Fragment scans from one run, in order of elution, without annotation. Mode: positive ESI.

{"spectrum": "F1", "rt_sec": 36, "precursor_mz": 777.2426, "mz_values": [191.0404,264.0649,277.0029,353.0897,362.0965,363.0879,397.0477,433.0142,435.1251,436.1256], "intensity_values": [5.1,6.1,8.8,9.3,100.0,4.6,6.0,6.4,68.7,7.2]}

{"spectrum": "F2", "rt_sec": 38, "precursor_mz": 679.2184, "mz_values": [337.1065,365.1050,366.1083], "intensity_values": [11.3,100.0,11.5]}

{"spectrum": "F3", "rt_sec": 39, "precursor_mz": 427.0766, "mz_values": [98.9771,126.0590,134.9965,137.0161,144.0612,158.9985,170.9956,175.0560,177.0046,182.0337,185.0124,189.0087,191.0380,195.0181,201.0085,212.0537,213.0073,219.0187,231.0197,237.0259,261.0293,262.0296,279.0389,280.0447,297.0506,321.0523,329.0280,419.1011], "intensity_values": [8.2,4.8,7.5,4.6,6.0,6.2,15.0,4.9,9.8,9.5,6.3,6.0,4.8,10.8,12.9,5.3,8.4,7.6,5.3,8.2,38.8,5.3,100.0,8.1,12.9,5.7,5.0,4.8]}

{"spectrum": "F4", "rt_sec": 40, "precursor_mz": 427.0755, "mz_values": [142.9996,152.9838,158.9948,163.0220,170.9956,171.9977,177.0050,187.9646,189.0052,194.9951,195.0170,201.0092,203.0204,207.0204,208.9904,213.0060,219.0156,237.0262,246.0008,261.0295,262.0243,263.0620,279.0375,280.0435,297.0503,321.0502,337.2074,367.0310], "intensity_values": [7.5,7.0,14.2,5.9,17.6,6.7,7.3,5.9,27.6,6.6,6.6,14.5,8.2,9.2,5.8,8.4,19.6,26.4,5.9,83.2,6.3,10.2,100.0,10.8,8.9,17.2,6.1,5.8]}

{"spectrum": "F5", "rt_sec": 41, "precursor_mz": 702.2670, "mz_values": [145.0504,163.0593,263.0583,272.0651,281.0697,325.1148,344.0861,353.0906,362.0963,363.0978,365.1042], "intensity_values": [11.4,28.5,4.1,6.5,6.1,12.2,4.3,19.6,100.0,4.9,13.6]}

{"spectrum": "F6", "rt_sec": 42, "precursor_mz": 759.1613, "mz_values": [145.0452,163.0590,204.0908,261.0261,279.0398,280.0593,297.0477,321.0513,322.0437,335.0797,365.1046,393.0632,399.0872,416.9349,417.0433,418.0512,419.0437,435.0605,436.0572,437.0569,483.1011,484.1079,485.1117,543.1165,603.1401,604.1387,606.1566,723.1821], "intensity_values": [6.8,5.3,7.1,17.9,26.0,6.0,11.1,50.4,15.1,7.1,6.4,10.7,6.4,7.5,33.7,6.0,14.3,55.7,9.9,22.5,100.0,35.7,6.6,5.7,48.3,12.1,5.9,6.4]}

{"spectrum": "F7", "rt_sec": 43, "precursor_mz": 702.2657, "mz_values": [145.0496,163.0599,263.0581,272.0638,281.0710,325.1129,343.1226,353.0936,362.0963,363.0962,365.1078], "intensity_values": [9.8,34.4,5.9,6.9,7.3,9.8,5.0,22.1,100.0,10.4,14.7]}

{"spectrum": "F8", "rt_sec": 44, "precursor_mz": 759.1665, "mz_values": [159.0011,167.0235,189.0030,255.0449,259.0366,261.0268,279.0392,280.0362,291.0271,297.0489,321.0481,322.0486,349.1035,362.0934,370.0462,393.0696,397.9836,409.1217,417.0512,418.0724,419.0447,435.0596,437.0527,479.0432,483.0999,484.0954,591.9948,603.1429], "intensity_values": [10.8,4.7,5.5,5.0,8.5,25.0,54.4,8.9,6.8,12.5,66.5,14.0,4.9,5.2,5.9,31.1,6.7,5.6,63.7,10.7,18.8,36.5,9.4,4.7,100.0,9.8,5.8,50.2]}

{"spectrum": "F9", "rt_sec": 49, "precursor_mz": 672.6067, "mz_values": [182.0367,191.0336,200.0446,241.0173,242.0084,242.0567,263.0637,269.0172,272.0636,279.0316,281.0747,293.0759,312.0007,321.0513,325.1181,342.0328,344.0843,345.0415,351.0745,353.0908,362.0938,363.0618,368.1198,371.0284,473.0738,475.0669,483.1052,622.0233], "intensity_values": [18.2,25.0,22.1,6.3,6.1,7.0,23.8,5.7,26.2,11.0,18.6,10.1,7.6,25.2,8.0,9.3,26.0,6.0,5.7,23.5,100.0,7.9,5.6,6.3,5.6,5.9,8.2,15.0]}

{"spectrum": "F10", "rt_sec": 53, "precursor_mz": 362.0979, "mz_values": [97.0328,98.9778,105.0345,109.0299,127.0421,128.0238,144.0238,145.0477,158.9979,170.0312,170.9912,182.0291,185.0451,189.0032,191.0386,200.0429,201.0069,203.0798,216.9998,217.0373,219.0207,237.0263,242.0549,261.0250,263.0605,264.9355,279.0359,280.0411], "intensity_values": [30.9,40.4,28.7,22.0,42.9,29.4,26.0,53.9,28.3,24.9,27.1,100.0,25.8,29.8,78.2,29.0,42.9,23.0,22.0,25.2,53.3,72.3,24.9,48.2,36.3,24.7,84.1,23.0]}

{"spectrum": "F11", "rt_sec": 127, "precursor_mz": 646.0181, "mz_values": [249.0523,261.0328,400.0471,466.9918,477.1456,500.8270,506.9056,537.1159,540.5880,563.0948,644.0142], "intensity_values": [8.7,10.3,7.3,5.3,6.8,5.8,5.9,5.0,7.3,5.8,100.0]}

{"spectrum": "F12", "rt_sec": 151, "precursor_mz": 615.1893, "mz_values": [124.0845,194.9354,301.0769,302.0786,337.1051,338.1109,339.1151], "intensity_values": [4.1,4.0,11.7,9.5,100.0,25.8,5.7]}

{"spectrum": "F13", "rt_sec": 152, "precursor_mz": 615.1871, "mz_values": [301.0738,337.1030,338.1082], "intensity_values": [12.4,100.0,21.5]}

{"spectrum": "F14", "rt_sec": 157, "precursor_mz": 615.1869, "mz_values": [301.0736,337.1040,338.1095], "intensity_values": [14.8,100.0,11.2]}

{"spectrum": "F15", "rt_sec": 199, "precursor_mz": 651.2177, "mz_values": [149.0618,183.1480,250.9740,308.9915,312.0278,320.9106,337.1050,337.1978,338.1065,372.1245,372.8995,378.0492,392.8934,413.0726,433.1241,435.1465,438.8976,443.9756,450.0912,484.9607,487.9652,513.0387,515.2816,544.0020,551.1373,576.1556,621.0139,622.0333], "intensity_values": [6.4,5.4,5.4,7.2,5.4,5.3,100.0,5.5,13.3,6.5,7.6,5.8,7.8,7.5,5.9,6.6,6.7,6.5,5.8,6.3,7.7,6.3,7.6,5.5,6.5,6.4,7.0,10.1]}

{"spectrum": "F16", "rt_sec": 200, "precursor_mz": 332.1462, "mz_values": [105.0337,118.9946,149.0091,149.0607,157.9888,171.9012,177.0085,204.9289,209.0366,209.0816,211.0638,216.9287,231.0830,233.0703,238.9983,251.0593,253.1626,262.1091,276.1247,313.1920,314.9115], "intensity_values": [55.2,5.9,4.8,100.0,6.0,5.7,5.3,5.7,7.7,5.5,6.6,5.1,6.9,4.6,5.6,7.1,5.1,5.4,6.1,6.8,7.8]}

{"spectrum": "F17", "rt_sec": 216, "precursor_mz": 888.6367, "mz_values": [86.0976,120.0802,129.1019,183.1482,189.1230,191.1179,211.1451,212.1452,219.1116,240.1306,244.9758,268.1624,286.1759,287.1806,301.1735,348.1609,366.8951,385.2393,387.2570,449.2210,458.2473,477.2119,633.8185,639.2920,664.2501,747.7497,797.4536,875.5729], "intensity_values": [7.3,22.6,5.5,23.2,6.1,6.5,27.7,4.6,25.7,9.9,4.5,5.8,100.0,16.7,4.2,5.9,4.7,4.4,6.1,4.0,4.5,5.0,4.3,4.5,4.5,4.0,5.3,4.8]}

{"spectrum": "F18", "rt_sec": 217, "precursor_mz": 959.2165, "mz_values": [183.1484,189.1223,211.1452,286.1759,287.1771,385.2506,858.4034,858.6611,858.9011], "intensity_values": [24.5,8.4,22.1,100.0,14.1,6.5,4.1,4.5,6.2]}

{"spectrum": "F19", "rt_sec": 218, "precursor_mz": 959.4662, "mz_values": [143.1180,183.1481,189.1210,211.1441,286.1752,287.1807,385.2473], "intensity_values": [4.8,21.4,6.2,18.2,100.0,9.9,4.7]}

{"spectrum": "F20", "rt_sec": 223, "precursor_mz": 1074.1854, "mz_values": [183.1477,189.1225,211.1448,284.1578,286.1755,385.2395,386.2504,784.3064,840.3731,940.0912,978.7951,979.1156,980.5060], "intensity_values": [11.3,8.4,21.5,4.7,100.0,5.9,4.6,4.0,4.1,7.3,8.0,6.7,4.5]}

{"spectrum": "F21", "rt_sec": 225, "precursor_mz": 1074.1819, "mz_values": [86.0996,183.1485,189.0910,211.1423,243.1336,244.0905,270.1539,286.1751,287.1790,347.1191,385.2466,386.2510,387.2495,454.2680,504.7581,814.3958,845.7131,874.3994,902.0712,904.3819,908.9123,940.1031,940.4149,945.7659,945.8120,978.7964,979.4611,979.7935], "intensity_values": [9.2,21.8,4.2,35.7,4.3,4.4,5.3,100.0,18.4,4.9,9.5,5.5,4.4,4.3,4.6,4.6,5.9,4.7,4.7,6.1,5.0,6.5,4.9,5.9,4.3,12.9,9.9,5.6]}

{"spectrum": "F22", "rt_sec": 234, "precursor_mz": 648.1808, "mz_values": [333.0632,334.0660,335.0581,336.0626,337.1047,338.1119,339.1104], "intensity_values": [57.8,22.3,11.1,4.2,100.0,23.7,8.1]}

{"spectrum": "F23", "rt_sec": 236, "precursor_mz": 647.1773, "mz_values": [136.9720,222.9539,239.0965,279.0389,280.9681,318.3862,320.1284,332.8341,333.0648,334.0630,335.0647,337.1036,338.1117,347.0018,355.0361,387.9729,403.0574,403.9420,404.0692,421.9437,480.9865,551.6263,572.9019,602.0365,603.2435,622.0310,644.0117,645.0105], "intensity_values": [5.3,5.5,4.6,4.6,5.7,4.7,5.5,5.6,100.0,21.6,7.4,63.5,19.9,5.1,4.3,4.3,4.6,4.6,5.4,5.1,4.5,5.5,4.3,9.4,4.4,4.8,13.7,10.6]}

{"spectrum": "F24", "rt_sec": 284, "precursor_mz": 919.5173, "mz_values": [101.0717,130.0640,169.1332,183.1481,185.1237,197.1269,198.1236,211.1434,212.1412,226.1195,234.1375,297.2286,323.1686,327.1935,332.1470,354.1738,484.2610,492.3199,504.9160,566.3348,620.3719,691.3868,717.9105,784.9548,789.7736,794.9703,873.2465,873.5551], "intensity_values": [28.1,28.0,45.1,44.4,29.0,21.5,30.6,49.6,32.9,100.0,33.1,20.9,42.3,21.5,26.0,64.4,33.4,24.5,20.9,23.4,36.3,20.9,21.1,27.7,22.3,22.4,24.7,22.0]}

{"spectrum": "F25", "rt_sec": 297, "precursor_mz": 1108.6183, "mz_values": [102.0566,114.0557,115.0876,157.0999,183.1474,198.1211,211.1440,226.1182,227.1203,230.1149,245.1297,327.1601,328.1595,339.2030,345.1766,345.2336,346.1776,436.2526,437.2559,470.2347,507.2282,555.3137,598.3254,697.3810,780.4233,781.4233,879.4718,893.4760], "intensity_values": [6.5,6.5,6.4,6.4,12.0,9.0,21.5,89.6,19.7,7.0,9.0,9.7,12.6,16.5,100.0,6.2,14.0,15.6,7.2,8.0,9.3,11.9,6.2,16.3,17.7,10.6,6.1,6.3]}

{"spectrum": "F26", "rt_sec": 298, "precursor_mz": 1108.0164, "mz_values": [183.1529,185.0949,198.1226,209.1008,211.1418,226.1176,227.1240,230.1160,240.0962,243.1256,248.1186,309.1538,318.1479,323.1699,327.1739,328.1526,339.2065,345.1746,346.1779,354.1745,408.2549,415.2543,436.2590,470.2462,473.2427,556.3185,887.3994,995.5304], "intensity_values": [11.9,11.5,22.8,10.6,21.2,100.0,22.6,10.3,10.7,11.3,13.6,11.8,12.2,15.8,10.9,16.4,10.6,96.5,12.6,11.3,12.8,10.7,37.1,26.2,10.2,10.5,9.9,12.3]}

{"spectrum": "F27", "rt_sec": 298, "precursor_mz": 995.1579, "mz_values": [136.0753,169.1344,183.1476,197.1254,198.1238,211.1446,212.1408,217.1323,226.1188,227.1199,268.1650,323.1698,340.1590,354.1758,367.2377,408.2589,436.2498,437.2286,453.2411,473.2424,480.3181,500.2845,578.3008,624.3737,629.3251,698.3489,716.3673,776.4583], "intensity_values": [31.1,23.0,61.7,18.7,27.9,46.4,20.9,19.4,100.0,36.5,32.9,36.1,28.6,18.8,25.8,18.6,25.7,23.1,20.8,23.4,17.4,24.6,24.5,22.9,21.0,26.8,25.2,18.0]}

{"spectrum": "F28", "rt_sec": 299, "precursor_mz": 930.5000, "mz_values": [120.0787,136.0734,169.1321,183.1490,197.1256,198.1259,201.1164,205.1185,211.1458,212.1426,226.1173,268.1638,282.1808,308.1928,323.1718,340.1611,354.1786,415.2400,436.2569,438.3012,448.2255,453.2524,470.2501,500.2856,507.2279,578.3011,697.3614,777.4753], "intensity_values": [15.5,15.8,18.0,95.6,22.0,28.7,20.7,19.3,33.5,17.2,100.0,24.4,26.4,16.3,17.3,14.8,21.0,19.2,19.9,16.3,18.4,16.7,14.9,25.3,23.9,16.7,16.1,15.1]}

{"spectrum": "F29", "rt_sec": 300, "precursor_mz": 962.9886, "mz_values": [136.0769,169.0963,169.1314,183.1492,198.1264,211.1434,217.1343,226.1189,227.1179,257.1237,268.1623,282.1828,318.1486,323.1707,327.1670,339.2049,340.1709,344.1913,354.1789,367.2339,422.2373,436.2499,453.2427,473.2372,500.2817,511.2900,716.3530,946.5299], "intensity_values": [13.2,13.2,28.6,73.6,19.6,46.4,15.6,100.0,13.7,13.8,21.5,22.4,13.9,16.5,18.1,12.5,27.2,16.6,17.4,12.8,12.4,19.2,28.1,14.3,12.6,13.7,20.3,16.9]}

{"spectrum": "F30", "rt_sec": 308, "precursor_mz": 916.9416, "mz_values": [115.0878,169.1320,183.1477,198.1230,199.1081,211.1436,212.1418,217.1342,226.1184,226.1535,233.1284,280.1650,323.1698,327.1630,339.2025,354.1771,421.2816,436.2506,453.2488,511.2863,604.3309,624.3735,625.3689,640.3839,641.3781,663.4233,697.3679,753.4493], "intensity_values": [13.8,13.8,64.3,34.6,11.9,51.4,15.4,16.5,100.0,19.2,13.6,12.4,31.3,17.0,21.5,36.5,11.8,31.0,16.0,21.4,14.9,22.1,11.7,24.1,12.6,11.8,19.3,14.1]}

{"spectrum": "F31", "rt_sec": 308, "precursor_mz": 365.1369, "mz_values": [71.9514,167.0193,201.0778,202.0788,219.0916,220.0981,237.0992,238.1044,241.0853,255.1143,363.2012], "intensity_values": [4.1,4.1,13.2,4.2,23.5,6.9,100.0,16.1,4.4,8.3,6.4]}

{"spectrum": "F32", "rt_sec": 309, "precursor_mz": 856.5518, "mz_values": [101.0700,110.0709,136.0746,169.1326,183.1462,197.1323,198.1186,211.1419,217.1354,226.1191,226.1532,227.1244,233.1273,243.1436,246.1283,309.1538,323.1748,325.1834,339.2006,356.1920,396.2208,415.2522,422.2365,436.2492,453.2462,624.3752,625.3813,640.3696], "intensity_values": [17.0,14.8,22.3,21.3,39.1,14.7,23.3,45.0,22.7,100.0,14.9,16.9,19.5,15.0,14.7,18.1,20.8,15.7,14.5,14.8,15.7,14.1,16.9,25.0,26.5,16.8,14.3,15.2]}

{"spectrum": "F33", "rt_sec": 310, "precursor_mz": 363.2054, "mz_values": [153.0093,163.0735,173.9612,183.0619,190.9714,201.0778,203.1014,218.8632,219.0902,222.0510,237.1008,238.1114,255.1110,256.1119,260.1143,299.9322], "intensity_values": [4.1,7.1,4.1,9.3,4.5,11.5,5.6,4.2,13.7,4.0,100.0,4.6,14.0,5.4,4.8,5.0]}

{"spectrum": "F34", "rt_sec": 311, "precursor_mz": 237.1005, "mz_values": [103.0581,105.0572,131.0019,136.0237,136.0927,146.9959,160.9863,165.0043,178.1197,179.0010,181.1274,181.9192,183.0661,201.0821,215.0263,217.0162,217.9870,219.0923,226.9167,237.0998], "intensity_values": [8.4,5.6,9.4,6.5,5.7,4.6,5.0,5.8,9.1,6.2,4.7,4.5,9.2,7.2,13.3,4.8,5.6,28.2,6.0,100.0]}

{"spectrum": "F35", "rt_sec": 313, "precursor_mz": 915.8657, "mz_values": [110.0739,115.0852,120.0772,183.1469,197.1301,198.1221,199.1071,211.1441,217.1390,226.1187,227.1223,233.1291,260.1060,268.1664,323.1704,325.1886,327.1711,339.2017,339.2310,354.1781,355.1791,365.2116,410.2375,436.2527,453.2483,511.2790,566.3210,721.4098], "intensity_values": [14.8,22.2,14.7,33.4,19.2,30.7,15.1,29.0,22.0,100.0,17.3,16.5,22.4,18.1,24.9,21.0,15.4,17.8,14.9,35.6,20.6,14.9,15.6,33.2,30.5,20.1,24.2,17.2]}

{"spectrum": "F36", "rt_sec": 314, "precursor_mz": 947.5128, "mz_values": [84.0426,110.0719,183.1480,197.1243,198.1227,200.1401,211.1432,217.1327,226.1181,226.1556,227.1020,245.1221,257.1268,268.1650,309.1579,318.1461,323.1702,339.2415,340.1593,421.2817,436.2561,453.2507,487.2661,550.2927,624.3704,776.4584,777.4631,863.4805], "intensity_values": [12.0,19.3,38.9,15.5,23.4,12.8,48.6,13.3,100.0,21.6,21.1,19.5,14.2,12.7,16.0,14.4,33.2,12.3,14.9,11.9,11.9,14.1,12.5,12.3,20.7,12.3,11.8,13.4]}

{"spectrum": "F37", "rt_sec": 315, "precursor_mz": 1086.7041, "mz_values": [183.1482,185.0903,197.1276,198.1233,211.1437,212.1425,226.1180,226.1522,227.1218,228.1308,268.1280,282.1810,286.1397,323.1673,327.1650,354.1754,399.2267,400.2334,408.2545,436.2563,453.2488,470.2486,511.2908,598.3029,624.3704,625.3688,697.3679,862.4780], "intensity_values": [26.9,13.9,20.7,22.5,35.3,13.9,100.0,15.9,17.7,15.9,43.3,18.0,28.7,34.3,17.1,22.2,36.9,20.1,17.6,25.8,20.3,23.1,18.0,15.7,26.3,14.2,19.3,14.2]}

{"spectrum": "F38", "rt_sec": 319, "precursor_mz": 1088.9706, "mz_values": [101.0733,115.0848,120.0842,183.1493,198.1216,211.1430,226.1175,226.1571,228.1283,233.1260,268.1255,268.1586,282.1817,286.1367,309.1521,323.1710,354.1746,359.2121,396.2190,436.2533,453.2404,473.2402,487.2760,534.3657,566.3219,598.3033,599.3047,624.3747], "intensity_values": [21.6,22.8,14.2,42.4,43.9,52.8,100.0,20.9,19.7,14.7,27.0,18.5,15.0,22.8,14.8,21.4,49.4,15.5,14.9,34.7,34.7,17.2,13.6,21.4,22.8,16.7,14.3,28.3]}

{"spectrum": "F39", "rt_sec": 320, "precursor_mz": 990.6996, "mz_values": [84.0457,110.0725,115.0880,120.0816,169.1380,183.1466,198.1246,211.1429,226.1180,227.1109,233.1258,245.1320,257.1221,268.1625,280.1656,282.1794,298.1772,305.1577,323.1761,340.1554,354.1810,378.2185,436.2788,438.7455,453.2424,470.2387,917.4426,946.5395], "intensity_values": [16.8,19.5,26.5,20.3,12.5,41.5,33.9,37.9,100.0,13.2,12.5,18.7,15.8,16.3,17.0,13.4,12.0,12.3,22.8,16.7,23.5,12.2,17.4,12.5,29.5,14.5,12.4,17.3]}

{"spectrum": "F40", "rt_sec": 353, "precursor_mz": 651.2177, "mz_values": [232.9905,249.0428,329.0693,333.9564,337.1046,338.1034,339.1072,341.2205,351.1996,363.1789,369.0690,406.7365,412.0779,431.8688,437.1836,437.2182,479.4016,499.5152,505.9789,511.8047,528.0009,531.0582,540.0085,553.8892,568.9991,597.2803,602.0107,622.0286], "intensity_values": [7.4,6.9,6.0,5.8,100.0,27.8,6.5,5.8,7.8,6.3,6.6,7.8,7.7,8.8,14.1,6.2,5.8,7.8,5.9,7.0,6.2,7.9,9.2,8.9,6.0,6.4,9.8,14.7]}

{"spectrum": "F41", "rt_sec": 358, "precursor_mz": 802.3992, "mz_values": [106.0666,122.0604,134.0601,140.0703,152.0719,184.0733,188.0888,206.1018,220.0375,221.0412,337.2729,338.2760,478.2961,538.2938,539.2970,556.3077,557.3074,558.3234,586.3101,586.3561,587.3135,587.5532,589.3444,604.3141,743.0880,766.3769,784.3810,802.4020], "intensity_values": [6.4,9.0,9.8,13.4,24.3,10.5,12.0,6.6,8.5,8.1,100.0,17.8,9.2,13.3,13.0,69.3,42.1,6.4,14.5,8.5,10.1,6.4,6.9,13.8,6.4,6.7,7.9,8.5]}

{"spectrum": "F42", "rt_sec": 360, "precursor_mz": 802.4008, "mz_values": [124.0752,140.0764,152.0705,181.0806,188.0929,206.0990,212.1082,220.0358,310.0225,337.2741,338.2779,350.1390,355.2131,430.1057,448.0059,453.0912,478.2818,538.3008,556.3026,557.3056,565.5033,580.9273,582.5344,586.3176,604.3163,662.1462,672.7609,677.2511], "intensity_values": [8.6,5.5,5.9,8.2,13.0,7.0,6.6,5.8,5.1,100.0,18.4,5.4,5.2,5.8,6.5,5.4,6.7,17.5,65.5,21.2,5.8,6.4,5.9,5.5,7.3,6.3,5.1,5.4]}

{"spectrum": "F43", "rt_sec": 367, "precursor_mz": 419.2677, "mz_values": [211.1012,229.1110,247.1217,248.1248,265.1317,266.1354,283.1422], "intensity_values": [11.0,18.4,50.3,6.4,100.0,9.1,12.7]}

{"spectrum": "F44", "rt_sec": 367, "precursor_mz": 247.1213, "mz_values": [81.0662,124.0837,129.0256,135.0844,150.0238,183.0662,191.1101,211.1012,212.1003,214.0849,215.0212,218.0779,229.0731,229.1093,230.1142,237.1000,247.1217], "intensity_values": [4.4,5.6,6.4,5.2,6.5,6.9,4.6,7.2,4.4,5.5,7.2,6.4,7.5,31.1,9.6,5.7,100.0]}

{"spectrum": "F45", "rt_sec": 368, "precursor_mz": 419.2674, "mz_values": [211.1000,229.1114,247.1213,248.1226,265.1325,266.1346,283.1424], "intensity_values": [9.9,13.3,49.5,10.6,100.0,10.9,12.1]}

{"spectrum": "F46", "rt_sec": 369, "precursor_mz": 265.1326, "mz_values": [102.9732,167.9535,211.0985,229.1102,230.1092,247.1216,247.3006,248.1254,265.1314], "intensity_values": [2.6,2.5,17.4,23.0,4.0,62.1,3.4,6.2,100.0]}

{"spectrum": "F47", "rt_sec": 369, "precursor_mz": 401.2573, "mz_values": [188.9911,193.0803,211.0987,229.1117,231.0998,247.0819,247.1218,248.1245,249.1494,265.1329,266.1337,283.1413], "intensity_values": [5.1,4.1,7.5,26.3,4.1,4.3,38.2,7.0,9.5,100.0,10.6,16.3]}

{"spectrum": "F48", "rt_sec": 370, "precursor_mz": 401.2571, "mz_values": [123.9683,131.9742,133.9728,182.9095,189.0542,191.0374,209.9544,211.1013,212.1008,229.1112,231.0381,247.1201,247.1581,249.1571,264.9150,265.1338,266.1369,267.1415,270.9293,271.0393,283.1438,321.2103,325.1711,341.2386,356.2096,367.0448,399.0900,399.3000], "intensity_values": [5.7,4.7,4.9,6.7,5.6,4.9,6.4,11.2,7.4,16.2,4.6,59.3,4.7,5.9,5.6,100.0,14.5,4.8,5.7,4.8,6.3,5.0,6.4,4.6,5.0,4.6,6.3,5.8]}

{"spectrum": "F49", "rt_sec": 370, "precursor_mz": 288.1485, "mz_values": [84.9623,128.9595,151.9740,175.0304,185.0254,187.0178,190.9987,207.0561,211.1029,212.0988,225.0206,228.0738,229.1130,231.0317,231.8885,235.0741,247.1209,247.2803,248.1248,251.1422,254.9768,259.0630,259.1526,263.0897,265.1324,269.1314,283.1381], "intensity_values": [5.8,5.8,4.9,6.5,5.4,5.1,5.8,4.8,24.0,4.8,4.8,4.6,30.8,4.6,5.7,5.3,69.3,4.4,8.2,5.1,5.3,5.0,4.8,4.6,100.0,4.9,9.1]}

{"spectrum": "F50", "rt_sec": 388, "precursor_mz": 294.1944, "mz_values": [98.9851,112.9882,119.0938,121.1060,127.0084,130.9994,132.9970,149.0119,167.0229,168.0299,174.1049,185.0337,204.9409,207.1759,209.0870,219.1757,223.0486,227.1373,239.1318,254.1595,257.1426,258.1424,258.2124,268.0717,273.1323,275.1517,276.1505,279.1508], "intensity_values": [9.0,5.5,5.5,9.1,8.5,35.8,5.3,32.4,56.6,8.3,6.9,6.1,5.5,6.1,5.8,10.5,49.6,5.7,35.2,6.9,37.1,19.8,6.0,5.2,5.4,100.0,12.9,7.3]}

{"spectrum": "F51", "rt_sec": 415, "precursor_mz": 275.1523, "mz_values": [106.0839,136.9378,142.9927,143.9104,153.1270,155.0365,158.9204,165.0435,173.0585,179.0580,183.1091,187.0288,197.0499,209.1080,220.8522,233.1083,239.1319,241.1341,257.1444,259.1453,259.1758,261.1453,273.0062,275.1530], "intensity_values": [6.2,4.9,5.9,6.2,6.1,4.9,4.3,6.1,5.9,6.2,6.2,5.4,4.5,4.6,4.3,7.7,23.7,4.5,27.2,5.2,6.4,4.6,4.6,100.0]}

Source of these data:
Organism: Homo sapiens
Mass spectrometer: maXis
Material: breast milk
Extract: methanol-water (4:1)
Clinical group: healthy
Method: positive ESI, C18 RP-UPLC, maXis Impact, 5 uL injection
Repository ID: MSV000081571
